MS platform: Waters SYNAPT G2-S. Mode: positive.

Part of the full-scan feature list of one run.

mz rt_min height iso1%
265.047 11.81 4.0e2 -
685.193 11.82 7.0e2 -
611.172 11.82 3.6e2 -
255.132 11.83 6.5e2 -
337.093 11.83 5.4e2 -
104.999 11.85 8.2e2 -
173.059 11.85 3.8e2 -
79.053 11.85 3.7e2 -
761.197 11.85 3.7e2 -
760.204 11.86 7.9e2 -
514.530 11.86 4.3e2 -
427.071 11.86 5.3e2 -
336.998 11.86 4.6e2 -
367.229 11.87 6.8e2 -
278.713 11.87 5.4e2 -
62.989 11.87 3.7e2 -
281.146 11.88 4.1e2 -
300.234 11.88 5.7e2 -
455.108 11.88 4.7e2 -
279.128 11.88 3.7e2 -
178.057 11.88 3.6e2 -
237.051 11.90 3.9e2 -
337.090 11.91 5.9e2 -
364.279 11.91 3.7e2 -
237.054 11.91 5.8e2 -
230.101 11.92 4.5e2 -
240.264 11.92 4.1e2 -
298.172 11.94 5.8e2 -
103.019 11.94 7.6e2 -
251.021 11.94 4.1e2 -
163.039 11.94 4.0e2 -
759.205 11.94 8.0e2 -
238.021 11.94 4.9e2 -
761.202 11.95 3.9e2 -
364.795 11.95 5.2e2 -
458.461 11.96 5.3e2 -
147.045 11.96 5.4e2 -
263.100 11.97 8.2e2 -
92.999 11.97 8.0e2 -
132.014 11.97 4.0e2 -
297.145 11.98 3.7e2 -
610.171 12.00 6.1e2 -
760.198 12.03 6.1e2 -
514.524 12.03 5.2e2 35
161.049 12.03 4.6e2 -
367.229 12.03 3.9e2 -
300.234 12.03 3.8e2 -
611.175 12.03 3.6e2 -
280.115 12.05 4.9e2 -
758.213 12.05 4.5e2 -
321.757 12.05 4.2e2 60
343.276 12.05 3.7e2 -
685.188 12.07 8.7e2 -
337.087 12.07 4.2e2 -
834.214 12.08 3.9e2 -
361.090 12.09 5.8e2 -
411.105 12.09 3.7e2 -
458.463 12.10 4.2e2 -
236.060 12.10 5.5e2 -
833.220 12.10 5.3e2 -
163.038 12.10 4.1e2 -
832.231 12.10 3.6e2 -
514.523 12.11 5.3e2 -
71.048 12.12 5.3e2 -
321.756 12.12 4.6e2 -
906.232 12.12 4.5e2 -
470.337 12.13 3.7e2 -
219.084 12.14 4.6e2 -
760.203 12.15 6.0e2 47
334.333 12.15 4.1e2 -
297.140 12.15 6.0e2 -
334.330 12.16 6.0e2 -
137.004 12.16 3.6e2 -
833.214 12.17 4.0e2 58
364.794 12.17 3.8e2 -
686.186 12.19 7.1e2 -
361.358 12.20 5.2e2 -
337.092 12.20 5.0e2 -
81.069 12.20 4.1e2 -
343.272 12.21 4.4e2 -
458.457 12.21 3.7e2 -
230.100 12.25 4.9e2 -
251.020 12.25 4.5e2 -
411.101 12.25 4.2e2 -
336.996 12.26 6.0e2 -
486.492 12.26 3.7e2 -
145.029 12.26 3.6e2 -
178.055 12.26 4.1e2 -
611.168 12.26 3.8e2 -
384.256 12.27 4.3e2 -
364.280 12.27 4.1e2 -
321.755 12.28 5.0e2 -
514.524 12.28 4.5e2 -
117.998 12.28 4.1e2 -
684.176 12.28 4.0e2 -
386.318 12.30 5.2e2 -
321.757 12.31 4.1e2 -
81.069 12.31 4.0e2 -
236.058 12.32 7.9e2 -
458.462 12.32 7.4e2 -
833.218 12.32 5.1e2 47
129.035 12.32 7.9e2 -
417.057 12.32 4.1e2 -
760.210 12.33 5.0e2 63
263.101 12.33 8.1e2 -
384.254 12.33 5.0e2 -
219.009 12.33 4.8e2 -
101.004 12.33 3.6e2 -
279.133 12.34 5.1e2 -
279.130 12.34 4.8e2 -
324.189 12.35 5.6e2 -
284.324 12.36 3.6e2 -
236.054 12.36 3.6e2 -
104.998 12.38 5.7e2 -
470.332 12.38 3.7e2 -
354.161 12.38 7.8e2 -
136.009 12.38 5.3e2 -
178.056 12.38 4.9e2 -
386.314 12.39 3.6e2 -
612.167 12.39 3.7e2 -
458.458 12.39 4.4e2 -
251.026 12.42 6.3e2 -
336.994 12.42 3.9e2 -
536.156 12.43 3.7e2 -
255.132 12.43 5.4e2 -
343.278 12.43 5.3e2 -
278.714 12.46 3.7e2 -
759.214 12.46 4.3e2 -
161.048 12.47 4.3e2 -
219.082 12.47 4.2e2 -
341.215 12.47 4.4e2 -
832.222 12.47 4.3e2 -
833.220 12.47 4.0e2 -
834.217 12.47 3.9e2 -
686.184 12.49 5.5e2 -
611.172 12.49 4.2e2 -
236.058 12.49 5.8e2 -
685.186 12.50 7.1e2 -
760.210 12.50 5.1e2 -
298.174 12.53 5.1e2 -
136.011 12.53 3.6e2 -
257.193 12.54 3.9e2 -
686.182 12.55 6.9e2 -
81.068 12.55 5.1e2 -
92.999 12.57 5.4e2 -
337.089 12.57 4.8e2 -
300.235 12.57 4.0e2 -
62.989 12.57 3.9e2 -
341.215 12.59 4.8e2 -
361.358 12.59 4.8e2 -
834.222 12.59 4.0e2 53
178.056 12.59 3.8e2 -
685.188 12.59 7.5e2 -
832.215 12.60 3.6e2 -
427.295 12.61 4.0e2 -
321.754 12.61 3.9e2 -
324.188 12.62 6.2e2 -
761.203 12.62 3.8e2 -
136.011 12.62 3.6e2 -
367.227 12.63 4.2e2 -
760.211 12.65 5.0e2 -
81.069 12.65 5.5e2 -
337.089 12.65 4.5e2 -
238.021 12.65 3.8e2 -
611.174 12.65 3.9e2 -
612.169 12.65 3.7e2 -
321.755 12.66 4.5e2 -
98.974 12.66 5.6e2 -
281.147 12.66 4.2e2 -
161.049 12.66 3.9e2 -
367.227 12.69 4.2e2 -
336.992 12.69 3.9e2 -
136.008 12.71 4.7e2 -
132.014 12.71 4.5e2 -
230.101 12.72 4.4e2 -
354.161 12.73 8.8e2 -
163.039 12.73 4.2e2 -
212.090 12.73 5.9e2 -
685.190 12.73 5.8e2 -
279.130 12.73 4.8e2 -
300.234 12.74 5.1e2 -
758.203 12.77 8.2e2 -
71.048 12.77 5.3e2 -
295.125 12.77 4.0e2 -
833.219 12.77 3.6e2 -
349.106 12.78 6.2e2 -
236.057 12.79 5.7e2 -
336.996 12.79 6.9e2 -
832.213 12.79 3.6e2 -
278.714 12.79 3.6e2 -
236.060 12.80 4.6e2 -
101.004 12.80 4.5e2 -
251.022 12.80 3.8e2 -
384.255 12.81 4.7e2 -
161.047 12.81 5.9e2 -
610.170 12.81 6.0e2 -
833.225 12.81 5.0e2 -
343.275 12.81 4.0e2 -
341.214 12.82 5.0e2 -
536.153 12.82 3.7e2 -
